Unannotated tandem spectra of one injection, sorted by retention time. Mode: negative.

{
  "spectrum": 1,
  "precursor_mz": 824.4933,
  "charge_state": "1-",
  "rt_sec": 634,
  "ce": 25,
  "msms": [[112.8765,3],[259.2405,5],[281.2495,3],[283.2625,43],[303.2307,100],[361.1873,6],[381.0519,3],[480.3089,8],[766.5365,37],[824.4929,44]]
}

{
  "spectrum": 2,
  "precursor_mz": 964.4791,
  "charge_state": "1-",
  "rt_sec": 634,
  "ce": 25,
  "msms": [[113.1034,5],[146.9591,8],[168.0407,7],[174.9544,37],[230.2273,5],[297.9993,14],[303.2304,17],[433.1865,14],[464.4085,6],[555.0936,5],[564.2556,22],[584.2281,11],[857.1231,6],[896.4937,100]]
}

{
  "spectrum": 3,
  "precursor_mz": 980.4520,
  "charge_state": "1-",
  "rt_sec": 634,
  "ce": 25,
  "msms": [[146.9369,30],[168.0378,10],[190.9273,14],[285.9760,21],[303.2288,14],[437.7487,10],[534.2252,11],[536.2427,33],[552.2383,17],[580.2310,100],[600.2027,27],[722.7603,9],[820.4582,77],[912.4549,29]]
}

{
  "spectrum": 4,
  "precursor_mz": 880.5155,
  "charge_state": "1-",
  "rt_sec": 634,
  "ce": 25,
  "msms": [[155.1892,7],[164.0538,8],[264.0110,15],[283.2615,22],[303.2303,39],[438.7509,8],[453.2881,8],[506.0942,8],[511.2516,9],[548.2791,30],[568.2496,11],[755.4266,8],[880.5156,100]]
}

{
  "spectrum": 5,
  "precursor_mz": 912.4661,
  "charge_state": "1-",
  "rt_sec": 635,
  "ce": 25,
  "msms": [[78.9573,8],[126.9040,8],[283.2621,7],[285.9765,32],[299.9560,8],[303.2323,11],[534.2261,19],[536.2435,48],[552.2357,18],[554.1953,8],[556.2127,11],[580.2318,100],[600.2050,34],[820.4554,72]]
}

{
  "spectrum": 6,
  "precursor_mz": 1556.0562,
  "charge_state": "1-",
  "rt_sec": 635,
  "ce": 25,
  "msms": [[170.0019,4],[211.5820,5],[259.2410,9],[266.8310,4],[283.2623,38],[301.5464,15],[303.2303,100],[304.2354,5],[372.1205,5],[480.3071,8],[766.5340,40],[1195.3306,4]]
}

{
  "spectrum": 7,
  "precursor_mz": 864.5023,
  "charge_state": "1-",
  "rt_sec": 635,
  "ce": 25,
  "msms": [[79.9557,5],[96.9583,100],[168.0446,2],[303.2322,3],[327.2278,3]]
}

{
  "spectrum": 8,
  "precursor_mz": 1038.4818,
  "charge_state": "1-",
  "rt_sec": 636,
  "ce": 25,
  "msms": [[86.9721,9],[112.9839,65],[136.9083,13],[188.9026,13],[283.2618,25],[303.2310,95],[412.2765,10],[591.7651,11],[623.1597,11],[766.5303,100],[834.5284,29]]
}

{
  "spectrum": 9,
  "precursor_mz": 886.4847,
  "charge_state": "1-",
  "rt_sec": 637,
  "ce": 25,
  "msms": [[79.9555,4],[96.9583,100],[112.9837,4],[144.8914,3],[283.2622,6],[298.1016,3],[303.2305,18],[766.5383,5],[886.4809,18]]
}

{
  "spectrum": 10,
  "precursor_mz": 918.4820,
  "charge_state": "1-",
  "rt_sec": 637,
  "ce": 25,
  "msms": [[112.9841,13],[116.1219,10],[119.1180,9],[126.9031,39],[283.2623,41],[303.2307,100],[584.6998,11],[707.8708,13],[766.5364,62]]
}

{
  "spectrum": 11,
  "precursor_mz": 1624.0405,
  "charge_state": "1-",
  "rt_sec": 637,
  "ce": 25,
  "msms": [[76.4532,2],[85.1703,4],[111.8453,3],[129.8860,3],[140.0100,3],[196.0375,3],[259.2407,5],[283.2621,40],[301.5348,9],[303.2310,100],[480.3050,11],[668.6357,3],[766.5349,61],[834.5254,4]]
}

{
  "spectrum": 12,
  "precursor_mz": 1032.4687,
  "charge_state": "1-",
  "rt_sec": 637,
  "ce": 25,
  "msms": [[126.9036,11],[174.9541,57],[185.0154,9],[896.4941,100]]
}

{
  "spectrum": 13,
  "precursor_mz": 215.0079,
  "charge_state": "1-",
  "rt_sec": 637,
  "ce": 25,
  "msms": [[214.9596,1],[214.9687,1],[215.0078,100],[215.0468,1],[215.0572,1]]
}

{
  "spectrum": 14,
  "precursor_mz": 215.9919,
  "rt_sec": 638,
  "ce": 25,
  "msms": [[144.0071,2],[215.9913,100]]
}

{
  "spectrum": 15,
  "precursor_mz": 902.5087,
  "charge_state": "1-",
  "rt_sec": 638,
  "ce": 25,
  "msms": [[78.9573,1],[112.9838,6],[140.0100,3],[205.1943,1],[259.2410,5],[283.2621,34],[303.2307,100],[462.2937,2],[480.3067,7],[570.2019,3],[766.5353,71],[834.5217,8],[856.5034,1]]
}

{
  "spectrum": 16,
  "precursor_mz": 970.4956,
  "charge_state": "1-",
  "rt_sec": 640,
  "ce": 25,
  "msms": [[112.9838,47],[144.9012,10],[283.2616,38],[303.2311,100],[399.4246,11],[766.5342,91],[834.5245,12]]
}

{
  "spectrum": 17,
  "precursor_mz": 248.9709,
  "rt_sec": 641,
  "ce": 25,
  "msms": [[112.9838,90],[124.9831,1],[136.9088,1],[154.9720,2],[156.8435,1],[180.9102,13],[180.9716,2],[181.0484,1],[198.9212,1],[248.9712,100]]
}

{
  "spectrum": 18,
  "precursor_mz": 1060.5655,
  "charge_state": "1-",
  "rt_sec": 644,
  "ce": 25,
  "msms": [[112.9837,100],[164.2117,4],[180.9709,13],[704.3954,4],[889.6475,4]]
}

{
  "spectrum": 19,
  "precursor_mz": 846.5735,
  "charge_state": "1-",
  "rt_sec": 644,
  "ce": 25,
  "msms": [[126.9031,9],[283.2619,38],[287.1886,7],[305.2463,100],[707.6099,8],[747.9453,7],[796.5809,56]]
}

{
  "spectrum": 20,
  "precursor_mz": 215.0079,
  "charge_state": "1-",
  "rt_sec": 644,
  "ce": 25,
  "msms": [[214.9590,1],[215.0078,100],[215.0467,1],[215.0561,1]]
}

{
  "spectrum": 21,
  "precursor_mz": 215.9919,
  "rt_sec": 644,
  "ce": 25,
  "msms": [[144.0070,2],[215.9917,100]]
}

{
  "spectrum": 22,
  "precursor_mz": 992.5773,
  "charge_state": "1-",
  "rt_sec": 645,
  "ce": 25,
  "msms": [[110.9345,3],[110.9757,3],[112.9838,100],[126.1305,3],[180.9715,7],[253.0482,3],[559.9579,3],[820.9048,4],[856.5213,5],[876.1544,3]]
}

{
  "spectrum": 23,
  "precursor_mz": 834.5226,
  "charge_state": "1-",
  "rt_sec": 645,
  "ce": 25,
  "msms": [[259.2417,6],[283.2624,55],[303.2308,100],[327.2329,6],[419.2551,10],[443.3036,5],[480.3054,10],[766.5371,50]]
}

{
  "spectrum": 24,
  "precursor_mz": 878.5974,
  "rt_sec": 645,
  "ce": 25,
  "msms": [[112.9838,5],[126.9043,2],[140.0101,2],[196.0345,2],[279.2308,87],[283.2620,28],[480.3056,7],[570.2055,4],[742.3855,3],[742.5355,62],[810.5211,9],[831.6053,1],[832.4459,2],[878.5980,100]]
}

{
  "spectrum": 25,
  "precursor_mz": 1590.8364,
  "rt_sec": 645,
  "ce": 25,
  "msms": [[78.6690,50],[87.6537,50],[98.2634,39],[142.0733,39],[159.7935,43],[288.1223,42],[306.0823,100],[328.0621,49],[413.9337,41],[866.8401,53]]
}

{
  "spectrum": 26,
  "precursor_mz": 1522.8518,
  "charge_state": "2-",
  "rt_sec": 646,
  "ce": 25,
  "msms": [[87.0070,15],[158.0448,20],[261.3883,13],[262.0915,14],[301.5295,66],[301.5716,29],[306.0812,100],[328.0629,96],[353.4485,13],[565.3578,16],[724.8549,14],[1105.3748,16],[1147.7861,21],[1454.8641,79]]
}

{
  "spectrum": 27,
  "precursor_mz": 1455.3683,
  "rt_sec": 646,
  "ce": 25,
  "msms": [[75.0070,6],[87.0070,34],[89.0227,5],[101.0226,9],[113.0226,6],[116.0334,7],[154.0488,6],[158.0439,18],[218.0648,6],[262.0914,8],[306.0807,100],[620.5955,5],[944.7009,5],[1147.7783,11]]
}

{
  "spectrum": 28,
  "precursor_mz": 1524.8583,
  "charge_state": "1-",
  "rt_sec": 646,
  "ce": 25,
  "msms": [[75.0070,8],[87.0071,44],[89.0228,8],[101.0226,10],[113.0230,9],[116.0337,7],[143.0336,10],[158.0436,21],[306.0809,100],[307.0852,20],[328.0624,77],[329.0656,15],[1148.7821,15],[1455.8759,38]]
}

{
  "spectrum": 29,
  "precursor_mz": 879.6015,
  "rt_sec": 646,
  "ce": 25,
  "msms": [[96.9577,4],[112.9834,9],[279.2311,76],[280.2343,53],[283.2629,22],[284.2654,18],[417.9966,3],[480.3052,4],[481.3111,3],[742.5309,6],[743.5385,100],[811.5239,15],[833.4467,5],[879.6012,87]]
}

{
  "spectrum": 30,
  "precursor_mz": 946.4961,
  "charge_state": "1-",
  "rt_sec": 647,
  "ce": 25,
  "msms": [[112.9839,35],[180.8976,4],[185.2122,3],[227.2701,8],[279.2308,100],[283.2620,29],[480.3047,5],[658.1656,4],[742.5350,85],[810.5288,19]]
}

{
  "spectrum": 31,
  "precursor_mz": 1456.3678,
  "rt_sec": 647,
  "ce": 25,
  "msms": [[75.0071,7],[87.0070,37],[89.0228,6],[101.0227,10],[113.0227,8],[116.0335,8],[143.0332,6],[154.0491,7],[158.0440,19],[218.0648,7],[262.0914,8],[306.0809,100],[307.0841,19],[1148.7819,10]]
}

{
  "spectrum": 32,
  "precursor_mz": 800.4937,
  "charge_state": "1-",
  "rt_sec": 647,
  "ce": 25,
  "msms": [[142.1548,4],[143.8674,4],[279.2313,100],[283.2637,29],[327.2321,6],[518.9351,4],[742.5368,30],[800.4921,39]]
}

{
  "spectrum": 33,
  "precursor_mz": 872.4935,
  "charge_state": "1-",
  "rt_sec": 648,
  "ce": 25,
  "msms": [[96.9578,14],[112.9837,15],[229.2882,8],[279.2308,35],[279.9892,8],[297.2777,14],[297.9988,15],[327.2298,20],[409.1885,20],[560.2271,16],[564.2549,38],[737.5563,8],[804.5359,11],[872.4937,100]]
}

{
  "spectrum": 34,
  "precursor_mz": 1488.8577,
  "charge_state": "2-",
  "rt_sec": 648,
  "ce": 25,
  "msms": [[86.9168,44],[87.0073,63],[95.1343,41],[135.0676,44],[167.1089,44],[168.0408,43],[279.2312,50],[306.0807,100],[2095.0874,53],[2390.5085,55],[2399.4563,61]]
}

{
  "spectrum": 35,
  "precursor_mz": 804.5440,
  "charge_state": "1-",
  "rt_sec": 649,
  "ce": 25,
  "msms": [[121.9298,5],[140.0096,7],[167.8828,5],[197.9397,6],[255.2315,31],[281.2466,100],[283.2406,37],[297.2779,65],[327.2307,87],[480.3076,8],[494.3215,9],[562.8698,6],[744.5516,44],[804.5527,34]]
}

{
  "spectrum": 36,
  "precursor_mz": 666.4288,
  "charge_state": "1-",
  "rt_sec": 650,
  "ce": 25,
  "msms": [[89.8835,2],[126.9031,100],[163.0678,2],[226.7938,6],[339.1166,2],[535.9108,2]]
}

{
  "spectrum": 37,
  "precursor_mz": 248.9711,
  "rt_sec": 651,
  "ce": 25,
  "msms": [[112.9838,100],[126.9036,1],[136.9080,3],[144.8906,1],[154.9719,1],[180.9108,16],[180.9711,2],[248.9712,90]]
}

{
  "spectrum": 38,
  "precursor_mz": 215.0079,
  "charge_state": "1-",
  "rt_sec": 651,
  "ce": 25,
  "msms": [[214.9587,1],[214.9686,1],[215.0078,100],[215.0465,1],[215.0563,1],[215.1265,1]]
}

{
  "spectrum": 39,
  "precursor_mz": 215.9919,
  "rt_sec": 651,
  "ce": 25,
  "msms": [[144.0072,2],[215.9917,100]]
}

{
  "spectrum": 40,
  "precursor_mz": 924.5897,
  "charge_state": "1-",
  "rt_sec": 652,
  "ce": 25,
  "msms": [[112.9838,100],[329.1333,8],[398.2658,8],[407.3962,8],[596.2757,8],[650.1856,8],[793.8187,9]]
}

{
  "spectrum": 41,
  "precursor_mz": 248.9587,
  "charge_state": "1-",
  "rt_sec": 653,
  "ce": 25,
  "msms": [[112.9838,100],[136.9081,3],[152.9161,1],[180.9104,15],[180.9708,2],[227.1600,1],[227.1834,1]]
}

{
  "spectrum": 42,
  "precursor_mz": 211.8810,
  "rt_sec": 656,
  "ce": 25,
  "msms": [[126.9031,100],[211.8807,23]]
}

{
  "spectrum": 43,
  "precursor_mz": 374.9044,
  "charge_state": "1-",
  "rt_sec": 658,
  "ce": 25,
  "msms": [[102.9549,100],[112.9837,22],[168.0494,14],[170.8695,15],[170.9435,15],[238.8689,26],[238.9294,15]]
}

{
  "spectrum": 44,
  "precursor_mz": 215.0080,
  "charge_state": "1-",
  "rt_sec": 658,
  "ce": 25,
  "msms": [[214.9444,1],[215.0078,100],[215.0469,1],[215.0567,1],[215.1264,1]]
}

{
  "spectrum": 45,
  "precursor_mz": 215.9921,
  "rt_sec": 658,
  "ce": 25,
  "msms": [[144.0072,2],[215.9915,100]]
}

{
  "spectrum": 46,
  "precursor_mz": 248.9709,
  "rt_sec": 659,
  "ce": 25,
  "msms": [[112.9838,100],[136.9078,2],[154.9715,1],[180.9105,15],[180.9708,1],[198.9209,1],[248.9712,87]]
}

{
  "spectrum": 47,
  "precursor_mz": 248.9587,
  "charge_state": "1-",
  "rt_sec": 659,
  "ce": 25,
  "msms": [[112.9838,100],[136.9077,3],[180.9105,15]]
}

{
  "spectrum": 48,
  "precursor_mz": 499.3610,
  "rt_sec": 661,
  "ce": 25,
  "msms": [[125.0952,80],[126.9617,5],[144.8893,6],[158.9761,10],[176.2130,6],[187.0957,49],[226.9647,6],[229.1257,8],[243.1225,43],[255.2313,100],[261.1312,48],[294.8856,18],[333.2285,5],[499.3600,52]]
}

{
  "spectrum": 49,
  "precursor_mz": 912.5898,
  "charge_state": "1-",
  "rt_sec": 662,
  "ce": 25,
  "msms": [[96.9582,13],[110.9339,8],[112.9838,100],[261.9850,6]]
}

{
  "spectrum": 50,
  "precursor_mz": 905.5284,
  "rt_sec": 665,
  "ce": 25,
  "msms": [[112.9838,11],[113.8966,10],[172.0761,9],[200.1587,9],[283.2619,40],[284.2642,11],[305.2461,100],[306.2503,56],[311.1887,9],[366.4438,11],[393.7765,10],[768.5447,28],[769.5549,74],[837.5228,13]]
}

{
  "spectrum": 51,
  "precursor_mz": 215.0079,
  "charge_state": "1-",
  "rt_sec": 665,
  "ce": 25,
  "msms": [[214.9594,1],[214.9689,1],[215.0078,100],[215.0573,1],[215.1268,1]]
}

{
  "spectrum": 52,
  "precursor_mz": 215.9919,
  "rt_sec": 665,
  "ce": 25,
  "msms": [[144.0070,2],[215.9918,100]]
}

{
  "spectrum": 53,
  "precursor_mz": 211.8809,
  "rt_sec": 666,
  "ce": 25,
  "msms": [[78.6625,1],[126.2131,1],[126.9031,100],[211.8808,20]]
}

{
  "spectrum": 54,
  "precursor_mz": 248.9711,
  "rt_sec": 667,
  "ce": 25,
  "msms": [[112.9838,100],[126.9028,1],[136.9080,2],[154.9714,1],[180.9107,14],[180.9717,2],[248.9713,88]]
}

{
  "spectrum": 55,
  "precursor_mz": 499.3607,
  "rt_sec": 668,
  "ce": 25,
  "msms": [[88.0000,7],[97.0641,7],[125.0952,83],[158.9765,12],[164.9254,7],[187.0955,52],[226.9646,14],[230.2247,9],[243.1216,37],[255.2311,100],[261.1313,49],[269.2113,8],[294.8855,26],[499.3609,47]]
}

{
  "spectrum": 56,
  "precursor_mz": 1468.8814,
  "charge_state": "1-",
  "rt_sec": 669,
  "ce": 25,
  "msms": [[87.0072,53],[189.8851,46],[306.0788,100],[499.6615,51],[805.4219,48],[837.0465,53],[866.5125,54]]
}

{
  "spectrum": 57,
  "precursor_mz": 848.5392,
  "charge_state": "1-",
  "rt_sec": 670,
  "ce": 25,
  "msms": [[88.8874,4],[96.9581,9],[297.2773,35],[303.2306,100],[324.2912,4],[494.3232,8],[625.8522,4],[665.5040,4],[780.5525,40]]
}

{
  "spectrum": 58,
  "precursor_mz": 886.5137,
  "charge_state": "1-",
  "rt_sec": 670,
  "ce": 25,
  "msms": [[112.9837,10],[232.8989,5],[262.8584,6],[303.2308,100],[356.7131,5],[464.3112,10],[750.5419,73],[818.5325,9]]
}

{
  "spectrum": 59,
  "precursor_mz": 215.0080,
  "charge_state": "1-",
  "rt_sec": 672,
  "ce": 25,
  "msms": [[214.9588,1],[215.0078,100],[215.1271,1]]
}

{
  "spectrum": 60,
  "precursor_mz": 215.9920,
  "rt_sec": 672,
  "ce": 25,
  "msms": [[144.0071,2],[215.9917,100]]
}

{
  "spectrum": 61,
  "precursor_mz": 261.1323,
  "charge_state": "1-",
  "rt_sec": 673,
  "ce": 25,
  "msms": [[83.0485,4],[125.0954,44],[126.9032,28],[160.9060,3],[187.0338,4],[187.0957,100],[214.9248,7],[227.0702,12],[261.1330,50]]
}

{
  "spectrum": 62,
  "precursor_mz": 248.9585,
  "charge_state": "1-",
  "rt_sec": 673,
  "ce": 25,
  "msms": [[112.9838,100],[136.9080,3],[154.9718,1],[180.9108,13],[180.9711,2]]
}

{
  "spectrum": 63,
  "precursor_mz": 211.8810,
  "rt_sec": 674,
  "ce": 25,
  "msms": [[111.0942,1],[126.9031,100],[145.8783,1],[211.8806,24]]
}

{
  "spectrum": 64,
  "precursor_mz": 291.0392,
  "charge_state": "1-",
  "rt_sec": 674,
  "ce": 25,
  "msms": [[154.8973,3],[154.9939,5],[155.8178,3],[161.0134,3],[174.9535,7],[276.3022,3],[291.0392,100]]
}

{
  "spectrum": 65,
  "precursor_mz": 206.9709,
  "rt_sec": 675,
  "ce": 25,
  "msms": [[118.9912,16],[121.0276,5],[130.0513,1],[138.9983,2],[161.0436,1],[162.9809,100],[163.0742,1],[164.8934,5],[206.9707,43]]
}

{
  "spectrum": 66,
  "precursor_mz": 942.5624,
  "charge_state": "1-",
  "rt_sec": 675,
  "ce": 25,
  "msms": [[112.9838,100],[166.0371,4],[180.9707,6],[408.2999,5],[552.7466,4],[694.5459,4],[726.6992,6],[906.1861,5]]
}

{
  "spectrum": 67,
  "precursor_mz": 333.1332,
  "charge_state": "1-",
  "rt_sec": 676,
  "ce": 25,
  "msms": [[89.1047,4],[112.9842,20],[196.8831,19],[220.8803,5],[264.8697,6],[265.1462,100]]
}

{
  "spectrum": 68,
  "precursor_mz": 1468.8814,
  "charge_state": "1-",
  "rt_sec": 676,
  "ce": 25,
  "msms": [[87.0069,34],[110.9347,10],[158.0434,13],[210.9010,12],[218.0658,15],[262.0923,16],[306.0806,100],[330.8717,11],[1353.9385,15],[1468.9009,55]]
}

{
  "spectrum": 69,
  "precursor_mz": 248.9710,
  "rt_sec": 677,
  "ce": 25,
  "msms": [[112.9838,100],[136.9079,3],[180.9107,16],[180.9708,2],[248.9713,58]]
}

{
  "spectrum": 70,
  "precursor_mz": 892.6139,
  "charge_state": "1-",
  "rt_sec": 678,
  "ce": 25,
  "msms": [[102.9547,5],[104.9521,10],[116.0282,3],[281.2488,3],[308.3340,3],[422.7694,3],[424.8369,3],[755.0249,3],[846.3765,3],[854.8633,4],[892.6135,100]]
}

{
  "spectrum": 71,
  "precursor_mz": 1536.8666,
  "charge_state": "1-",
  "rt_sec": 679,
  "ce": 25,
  "msms": [[91.9609,33],[126.2236,41],[168.5514,39],[216.0212,37],[217.1440,35],[229.4543,39],[301.5585,100],[306.0826,66],[328.0618,92],[540.0897,39],[979.9759,40],[1468.8842,39]]
}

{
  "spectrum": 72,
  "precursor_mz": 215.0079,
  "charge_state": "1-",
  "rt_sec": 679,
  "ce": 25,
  "msms": [[214.9592,1],[215.0078,100],[215.0571,1],[215.1270,1]]
}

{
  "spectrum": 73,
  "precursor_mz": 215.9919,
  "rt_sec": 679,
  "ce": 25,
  "msms": [[144.0069,2],[215.9914,100]]
}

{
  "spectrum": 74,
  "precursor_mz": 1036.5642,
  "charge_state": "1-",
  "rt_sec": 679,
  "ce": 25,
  "msms": [[112.9838,100],[180.9712,13],[186.0323,2],[248.8961,4],[248.9577,9],[303.2133,2],[320.9148,2],[620.9889,2],[763.9644,2]]
}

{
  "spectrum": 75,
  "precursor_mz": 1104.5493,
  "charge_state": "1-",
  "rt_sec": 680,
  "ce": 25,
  "msms": [[112.9838,100],[136.9084,6],[179.8360,5],[180.8973,10],[180.9709,19],[248.9584,26],[362.9986,4],[430.0198,4]]
}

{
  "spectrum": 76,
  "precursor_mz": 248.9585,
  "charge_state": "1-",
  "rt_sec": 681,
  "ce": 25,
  "msms": [[98.0784,1],[112.9838,100],[136.9084,3],[154.9724,2],[180.9105,12],[180.9708,2]]
}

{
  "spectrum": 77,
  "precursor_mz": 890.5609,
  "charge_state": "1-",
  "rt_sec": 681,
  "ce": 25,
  "msms": [[102.9551,100],[281.2459,4],[749.0034,4],[772.5790,6],[871.0062,4]]
}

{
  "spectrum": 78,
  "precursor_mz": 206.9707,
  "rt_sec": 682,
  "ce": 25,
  "msms": [[118.9913,17],[121.0276,3],[135.0803,1],[139.0051,1],[161.0444,2],[162.9809,100],[163.0736,2],[164.8937,4],[206.9708,43]]
}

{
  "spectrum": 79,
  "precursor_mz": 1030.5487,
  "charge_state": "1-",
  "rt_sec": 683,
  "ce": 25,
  "msms": [[81.9653,4],[104.9513,4],[146.9594,12],[174.9540,100],[242.9419,11],[361.7087,3],[554.9732,4],[754.4389,4]]
}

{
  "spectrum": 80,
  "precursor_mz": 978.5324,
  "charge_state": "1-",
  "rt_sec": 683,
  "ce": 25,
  "msms": [[102.9469,43],[145.8944,10],[146.9367,100],[190.9268,58],[193.0092,8],[340.0180,9]]
}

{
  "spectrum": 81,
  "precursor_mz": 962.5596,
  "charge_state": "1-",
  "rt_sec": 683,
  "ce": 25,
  "msms": [[146.9591,34],[174.9541,100],[356.1241,4],[378.3984,4]]
}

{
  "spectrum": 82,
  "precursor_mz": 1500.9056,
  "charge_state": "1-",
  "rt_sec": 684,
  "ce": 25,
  "msms": [[93.0357,58],[96.1558,63],[123.1691,61],[135.8667,53],[187.2043,62],[229.3928,100],[320.3613,57],[773.2706,61],[1498.3513,71]]
}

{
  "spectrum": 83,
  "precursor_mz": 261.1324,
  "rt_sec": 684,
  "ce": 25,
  "msms": [[90.9314,4],[125.0952,45],[126.9034,11],[146.9219,4],[187.0955,100],[214.9244,8],[238.0953,3],[261.1328,55]]
}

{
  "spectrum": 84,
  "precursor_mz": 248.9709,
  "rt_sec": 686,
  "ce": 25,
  "msms": [[112.9838,100],[136.9081,3],[180.9107,13],[180.9713,2],[248.9713,64]]
}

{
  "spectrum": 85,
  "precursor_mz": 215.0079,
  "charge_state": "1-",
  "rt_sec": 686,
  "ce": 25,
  "msms": [[214.9580,1],[215.0078,100],[215.1266,1]]
}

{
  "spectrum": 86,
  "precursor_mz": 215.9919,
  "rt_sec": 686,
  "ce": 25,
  "msms": [[144.0070,2],[215.9919,100]]
}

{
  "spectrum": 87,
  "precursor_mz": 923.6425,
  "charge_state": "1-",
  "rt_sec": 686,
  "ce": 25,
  "msms": [[88.9427,3],[112.9838,100],[118.9105,3],[193.7757,4],[615.1094,4],[795.6285,17]]
}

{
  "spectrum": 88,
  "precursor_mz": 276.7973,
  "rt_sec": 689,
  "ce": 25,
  "msms": [[98.2620,3],[126.9032,43],[163.4767,2],[174.9551,3],[276.7973,100]]
}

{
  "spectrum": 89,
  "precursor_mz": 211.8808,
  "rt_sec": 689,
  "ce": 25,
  "msms": [[109.8442,1],[126.9031,100],[211.8806,23]]
}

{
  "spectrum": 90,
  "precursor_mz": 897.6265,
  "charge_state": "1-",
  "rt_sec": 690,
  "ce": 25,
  "msms": [[112.9838,100],[159.8304,6],[227.0655,11],[227.0870,11],[255.9471,6],[340.3427,6],[769.6135,15]]
}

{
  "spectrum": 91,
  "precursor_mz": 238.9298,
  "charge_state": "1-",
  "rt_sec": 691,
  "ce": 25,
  "msms": [[90.9458,3],[95.9069,3],[96.9579,5],[102.9550,100],[110.9278,3],[112.9837,8],[126.9029,16],[170.8819,4],[171.0092,4],[195.1373,9],[223.0265,7]]
}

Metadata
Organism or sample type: Mus musculus
Acquired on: Thermo Q Exactive Plus Orbitrap
Study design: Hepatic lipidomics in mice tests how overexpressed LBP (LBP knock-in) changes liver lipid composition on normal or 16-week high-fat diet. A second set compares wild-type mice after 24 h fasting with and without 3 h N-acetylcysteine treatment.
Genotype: LBP overexpression knock-in (LBP KI/KI)
Method: negative mode, reversed phase C18
Time: 16 weeks
Treatment: normal diet
Material: liver
Data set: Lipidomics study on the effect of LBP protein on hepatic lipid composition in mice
